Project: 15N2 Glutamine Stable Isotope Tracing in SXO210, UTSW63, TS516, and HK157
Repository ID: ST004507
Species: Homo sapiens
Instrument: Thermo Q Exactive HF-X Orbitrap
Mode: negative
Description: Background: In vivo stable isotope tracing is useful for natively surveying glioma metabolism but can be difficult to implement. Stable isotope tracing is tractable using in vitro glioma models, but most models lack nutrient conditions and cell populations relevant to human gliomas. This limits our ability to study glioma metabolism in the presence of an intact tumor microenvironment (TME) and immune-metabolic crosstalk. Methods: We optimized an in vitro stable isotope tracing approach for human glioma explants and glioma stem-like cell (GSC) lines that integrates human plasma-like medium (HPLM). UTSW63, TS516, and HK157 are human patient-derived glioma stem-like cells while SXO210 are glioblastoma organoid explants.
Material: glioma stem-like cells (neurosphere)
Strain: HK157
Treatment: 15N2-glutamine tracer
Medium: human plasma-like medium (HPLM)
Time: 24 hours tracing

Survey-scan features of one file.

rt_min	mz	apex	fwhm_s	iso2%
1.93	154.966	4.3e4	12	-
1.93	123.020	4.2e4	13	-
1.93	187.097	3.8e4	12	-
1.93	269.043	3.7e4	15	-
1.95	137.024	7.3e5	6	-
1.95	241.072	6.9e5	11	-
1.95	163.076	4.1e5	6	-
1.95	217.026	3.9e5	15	-
1.95	391.285	2.6e5	14	-
1.95	157.087	2.1e5	8	-
1.95	358.223	1.7e5	7	-
1.95	232.924	1.7e5	37	-
1.95	156.001	1.6e5	21	-
1.95	211.064	1.4e5	5	-
1.95	93.034	1.0e5	5	-
1.95	385.115	1.0e5	10	-
1.95	197.079	9.1e4	5	-
1.95	524.299	8.9e4	13	-
1.95	213.018	8.8e4	36	-
1.95	154.087	8.5e4	6	-
1.95	887.565	7.9e4	6	-
1.95	159.066	7.3e4	9	-
1.95	187.134	5.9e4	9	-
1.95	519.149	4.8e4	9	-
1.95	140.986	4.7e4	15	-
1.95	240.016	4.5e4	6	-
1.95	838.560	4.4e4	16	-
1.95	155.037	4.1e4	22	-
1.96	204.124	7.5e5	3	-
1.96	333.091	3.1e5	7	-
1.96	190.015	2.6e5	12	-
1.96	255.114	1.3e5	7	-
1.96	247.072	9.6e4	10	-
1.96	224.854	8.5e4	10	-
1.96	183.102	7.5e4	10	-
1.96	185.014	7.3e4	13	-
1.96	209.012	6.0e4	12	-
1.96	223.030	5.7e4	9	-
1.96	120.020	5.1e4	5	-
1.96	174.964	4.4e4	7	-
1.98	149.060	1.2e5	6	-
1.98	213.005	1.0e5	10	-
1.98	272.032	9.6e4	14	-
1.98	360.239	9.5e4	8	-
1.98	136.948	9.4e4	14	-
1.98	109.006	8.8e4	12	-
1.98	185.998	8.0e4	10	-
1.98	212.078	5.0e4	46	-
1.98	187.026	4.4e4	7	-
1.98	180.006	4.1e4	15	-
1.98	155.071	3.7e4	10	-
2.00	240.100	1.5e5	6	-
2.00	316.213	1.2e5	6	-
2.00	164.035	6.9e4	6	-
2.00	296.006	4.0e4	34	-
2.00	131.071	3.8e4	7	-
2.00	215.021	3.7e4	17	-
2.02	72.993	6.9e5	23	-
2.02	230.032	5.2e4	51	-
2.02	77.014	4.8e4	9	-
2.04	134.047	3.1e5	17	-
2.04	72.009	1.9e5	22	-
2.04	121.040	1.1e5	6	-
2.04	225.024	6.2e4	42	-
2.04	112.051	4.1e4	9	-
2.04	90.010	4.0e4	22	-
2.06	98.025	2.1e5	271	-
2.06	159.031	1.2e5	15	-
2.06	168.978	5.1e4	8	-
2.06	356.103	4.2e4	22	-
2.06	89.043	4.1e4	62	-
2.08	134.996	1.6e5	9	-
2.10	144.975	3.5e4	35	-
2.12	169.030	2.9e5	9	-
2.12	185.998	6.1e4	15	-
2.12	168.977	6.1e4	34	-
2.12	296.082	3.8e4	13	-
2.14	224.021	4.9e5	271	-
2.14	386.977	7.0e4	37	-
2.14	204.970	4.6e4	12	-
2.14	184.984	4.6e4	41	-
2.14	302.928	3.8e4	14	-
2.14	230.913	3.7e4	14	-
2.16	199.951	6.0e4	16	-
2.16	141.048	3.7e4	41	-
2.18	229.041	5.0e4	22	-
2.18	174.964	3.5e4	9	-
2.20	150.002	3.6e4	8	-
2.20	247.524	3.5e4	8	-
2.22	384.959	1.7e5	70	-
2.22	384.832	1.5e5	19	-
2.22	73.018	6.7e4	29	-
2.22	349.022	6.1e4	51	-
2.22	160.949	6.0e4	84	-
2.22	139.975	5.8e4	30	-
2.22	140.986	5.5e4	35	-
2.22	222.975	4.9e4	37	-
2.22	140.971	4.0e4	20	-
2.22	286.916	3.8e4	15	-
2.22	113.061	3.6e4	29	-
